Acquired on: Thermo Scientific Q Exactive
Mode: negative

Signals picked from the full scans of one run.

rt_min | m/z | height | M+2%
14.12 | 592.969 | 2.6e5 | -
14.12 | 666.982 | 2.3e5 | -
14.12 | 441.066 | 2.2e5 | -
14.12 | 212.090 | 2.0e5 | -
14.12 | 464.033 | 1.9e5 | -
14.12 | 198.074 | 1.8e5 | -
14.14 | 386.777 | 8.9e5 | -
14.14 | 209.004 | 7.3e5 | -
14.14 | 321.080 | 5.7e5 | -
14.14 | 612.009 | 5.3e5 | -
14.14 | 623.982 | 5.2e5 | -
14.14 | 282.975 | 5.0e5 | -
14.14 | 852.950 | 5.0e5 | -
14.14 | 705.983 | 4.8e5 | -
14.14 | 910.991 | 3.8e5 | -
14.14 | 934.951 | 3.4e5 | -
14.14 | 514.047 | 2.9e5 | -
14.14 | 378.956 | 2.8e5 | -
14.14 | 415.062 | 2.7e5 | -
14.14 | 261.059 | 2.4e5 | -
14.14 | 403.256 | 1.9e5 | -
14.14 | 292.003 | 1.2e5 | -
14.16 | 198.975 | 8.9e5 | -
14.16 | 918.978 | 7.7e5 | -
14.16 | 657.999 | 7.6e5 | -
14.16 | 493.993 | 6.8e5 | -
14.16 | 828.988 | 6.6e5 | -
14.16 | 822.004 | 6.4e5 | -
14.16 | 614.986 | 5.6e5 | -
14.16 | 275.124 | 5.4e5 | -
14.16 | 533.991 | 5.4e5 | -
14.16 | 696.988 | 4.5e5 | -
14.16 | 297.106 | 4.5e5 | -
14.16 | 787.986 | 4.4e5 | -
14.16 | 904.008 | 4.3e5 | -
14.16 | 532.982 | 4.2e5 | -
14.16 | 844.962 | 4.2e5 | -
14.16 | 606.997 | 4.2e5 | -
14.16 | 977.020 | 4.0e5 | -
14.16 | 450.979 | 3.7e5 | -
14.16 | 627.976 | 3.3e5 | -
14.16 | 776.007 | 3.3e5 | -
14.16 | 604.013 | 3.2e5 | -
14.16 | 962.047 | 2.8e5 | -
14.16 | 586.973 | 2.7e5 | -
14.16 | 715.994 | 2.7e5 | -
14.16 | 149.055 | 2.6e5 | -
14.16 | 709.978 | 2.5e5 | -
14.16 | 525.998 | 2.4e5 | -
14.16 | 121.040 | 2.4e5 | -
14.16 | 633.994 | 2.4e5 | -
14.16 | 635.963 | 2.1e5 | -
14.16 | 631.968 | 1.3e5 | -
14.17 | 985.007 | 9.8e5 | -
14.17 | 615.994 | 9.4e5 | -
14.17 | 553.010 | 9.1e5 | -
14.17 | 686.018 | 7.4e5 | -
14.17 | 697.996 | 6.8e5 | -
14.17 | 727.018 | 5.4e5 | -
14.17 | 768.019 | 5.2e5 | -
14.17 | 694.007 | 5.2e5 | -
14.17 | 353.149 | 4.8e5 | -
14.17 | 526.987 | 4.2e5 | -
14.17 | 850.023 | 4.2e5 | -
14.17 | 779.999 | 3.8e5 | -
14.17 | 319.088 | 3.6e5 | -
14.17 | 750.978 | 3.5e5 | -
14.17 | 657.498 | 3.4e5 | -
14.17 | 200.972 | 3.3e5 | -
14.17 | 608.991 | 2.9e5 | -
14.17 | 735.006 | 2.8e5 | -
14.17 | 817.008 | 2.7e5 | -
14.17 | 717.964 | 2.6e5 | -
14.17 | 741.004 | 2.4e5 | -
14.17 | 809.522 | 1.5e5 | -
14.17 | 616.495 | 1.4e5 | -
14.17 | 307.997 | 1.3e5 | -
14.20 | 182.013 | 4.1e5 | -
14.20 | 926.965 | 4.1e5 | -
14.20 | 413.170 | 3.9e5 | -
14.20 | 778.990 | 3.9e5 | -
14.20 | 805.027 | 2.8e5 | -
14.22 | 295.004 | 3.9e5 | -
14.22 | 347.020 | 3.3e5 | -
14.22 | 217.003 | 3.2e5 | -
14.22 | 255.233 | 2.6e5 | -
14.22 | 622.991 | 2.4e5 | -
14.22 | 627.947 | 1.8e5 | -
14.22 | 619.018 | 1.4e5 | -
14.24 | 730.927 | 9.0e5 | -
14.24 | 191.019 | 6.4e5 | -
14.24 | 894.933 | 5.1e5 | -
14.24 | 643.486 | 4.9e5 | -
14.24 | 300.001 | 4.8e5 | -
14.24 | 479.479 | 4.6e5 | -
14.24 | 520.481 | 4.5e5 | -
14.24 | 795.961 | 4.4e5 | -
14.24 | 201.025 | 4.4e5 | -
14.24 | 647.928 | 4.1e5 | -
14.24 | 602.483 | 3.5e5 | -
